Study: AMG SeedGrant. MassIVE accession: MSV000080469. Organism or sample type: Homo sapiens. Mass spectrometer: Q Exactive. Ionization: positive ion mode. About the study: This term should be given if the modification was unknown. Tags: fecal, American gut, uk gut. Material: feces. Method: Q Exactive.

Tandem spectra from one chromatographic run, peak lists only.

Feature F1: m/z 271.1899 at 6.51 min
1. 81.0704 [289]
2. 95.0860 [999]
3. 109.1015 [392]
4. 151.1481 [719]
5. 175.1483 [20]
6. 211.1691 [55]

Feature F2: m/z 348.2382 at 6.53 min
1. 81.0704 [131]
2. 95.0860 [606]
3. 109.1015 [193]
4. 151.1481 [999]
5. 211.1691 [308]
6. 271.1902 [653]

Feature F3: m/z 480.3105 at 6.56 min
1. 89.0602 [40]
2. 110.0603 [145]
3. 133.0856 [40]
4. 145.1012 [51]
5. 147.1169 [134]
6. 161.1324 [21]
7. 165.1273 [32]
8. 177.1123 [19]
9. 199.1479 [21]
10. 211.1479 [24]
11. 213.1637 [18]
12. 225.1844 [16]
13. 243.1367 [18]
14. 281.2477 [19]
15. 307.2424 [65]
16. 325.2524 [754]
17. 335.2370 [89]
18. 339.2891 [51]
19. 353.2471 [244]
20. 371.2578 [700]
21. 457.1579 [22]
22. 462.2985 [33]
23. 480.3108 [999]

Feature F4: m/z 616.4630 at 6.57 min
1. 83.0860 [22]
2. 85.1017 [181]
3. 87.0446 [86]
4. 89.0602 [999]
5. 99.1172 [34]
6. 117.0911 [65]
7. 131.0704 [45]
8. 133.0860 [869]
9. 141.1637 [69]
10. 161.1174 [21]
11. 175.0962 [30]
12. 177.1120 [357]
13. 221.1382 [103]
14. 229.2158 [25]
15. 239.1488 [26]
16. 265.1641 [27]
17. 273.2421 [77]
18. 283.1749 [51]
19. 309.1898 [25]
20. 327.2015 [33]
21. 371.2283 [35]
22. 415.2532 [29]
23. 459.2795 [216]
24. 599.4363 [414]
25. 616.4628 [621]

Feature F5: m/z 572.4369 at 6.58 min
1. 85.1017 [185]
2. 87.0446 [70]
3. 89.0602 [999]
4. 99.1173 [36]
5. 117.0912 [61]
6. 131.0703 [33]
7. 133.0860 [939]
8. 141.1636 [83]
9. 161.1171 [20]
10. 175.0963 [27]
11. 177.1120 [385]
12. 221.1381 [112]
13. 229.2162 [38]
14. 239.1486 [27]
15. 265.1648 [32]
16. 273.2422 [78]
17. 283.1746 [55]
18. 309.1912 [24]
19. 327.2007 [54]
20. 371.2269 [40]
21. 415.2533 [342]
22. 555.4100 [550]
23. 572.4366 [543]

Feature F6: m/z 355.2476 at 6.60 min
1. 81.0704 [165]
2. 89.0603 [166]
3. 93.0704 [119]
4. 95.0860 [234]
5. 105.0706 [76]
6. 107.0860 [114]
7. 109.1016 [223]
8. 119.0862 [59]
9. 121.1012 [222]
10. 123.1170 [190]
11. 125.0966 [70]
12. 133.0860 [112]
13. 133.1013 [167]
14. 135.1169 [278]
15. 137.1329 [48]
16. 147.1168 [197]
17. 149.1328 [97]
18. 161.1323 [148]
19. 163.1487 [54]
20. 175.1479 [113]
21. 177.1126 [30]
22. 177.1635 [160]
23. 189.1635 [50]
24. 217.1950 [999]
25. 235.2056 [307]
26. 253.2170 [29]
27. 295.2260 [220]
28. 308.9014 [83]

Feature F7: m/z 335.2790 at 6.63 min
1. 85.1017 [114]
2. 89.0602 [633]
3. 107.0706 [75]
4. 133.0860 [448]
5. 151.0964 [74]
6. 177.1121 [102]
7. 195.1226 [999]
8. 335.2789 [124]

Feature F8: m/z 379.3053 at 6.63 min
1. 85.1017 [172]
2. 89.0602 [999]
3. 133.0860 [888]
4. 141.1638 [26]
5. 151.0964 [96]
6. 177.1121 [167]
7. 195.1226 [78]
8. 239.1487 [933]
9. 379.3049 [184]

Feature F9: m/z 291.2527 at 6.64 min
1. 85.1017 [201]
2. 89.0602 [999]
3. 107.0706 [56]
4. 133.0860 [266]
5. 151.0965 [836]
6. 291.2542 [37]

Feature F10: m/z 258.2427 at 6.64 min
1. 212.2370 [25]
2. 230.2477 [491]
3. 240.2320 [195]
4. 258.2426 [999]

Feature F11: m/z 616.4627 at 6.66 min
1. 83.0861 [31]
2. 85.1017 [196]
3. 87.0446 [121]
4. 89.0602 [999]
5. 95.0859 [76]
6. 99.1173 [32]
7. 117.0912 [90]
8. 121.0651 [30]
9. 131.0703 [51]
10. 133.0859 [818]
11. 141.1637 [46]
12. 161.1175 [32]
13. 175.0966 [30]
14. 177.1119 [355]
15. 185.1900 [30]
16. 221.1387 [87]
17. 229.2161 [94]
18. 265.1646 [32]
19. 273.2425 [104]
20. 283.1740 [54]
21. 327.2021 [32]
22. 419.2610 [68]
23. 459.2789 [155]
24. 539.3007 [35]
25. 599.3608 [25]
26. 599.4366 [531]
27. 616.4627 [645]

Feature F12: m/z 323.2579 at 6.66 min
1. 81.0704 [689]
2. 85.0653 [223]
3. 93.0702 [286]
4. 95.0860 [708]
5. 99.0808 [573]
6. 107.0858 [548]
7. 109.1014 [477]
8. 121.1011 [458]
9. 123.1171 [401]
10. 133.1013 [169]
11. 135.1169 [259]
12. 147.1167 [160]
13. 149.1326 [389]
14. 161.1326 [316]
15. 163.1479 [776]
16. 167.1068 [246]
17. 175.1479 [138]
18. 181.1221 [163]
19. 191.1428 [138]
20. 191.1787 [227]
21. 195.1380 [137]
22. 209.1535 [146]
23. 217.1588 [146]
24. 235.1693 [320]
25. 269.2263 [171]
26. 287.2374 [287]
27. 305.2469 [816]
28. 323.2579 [999]
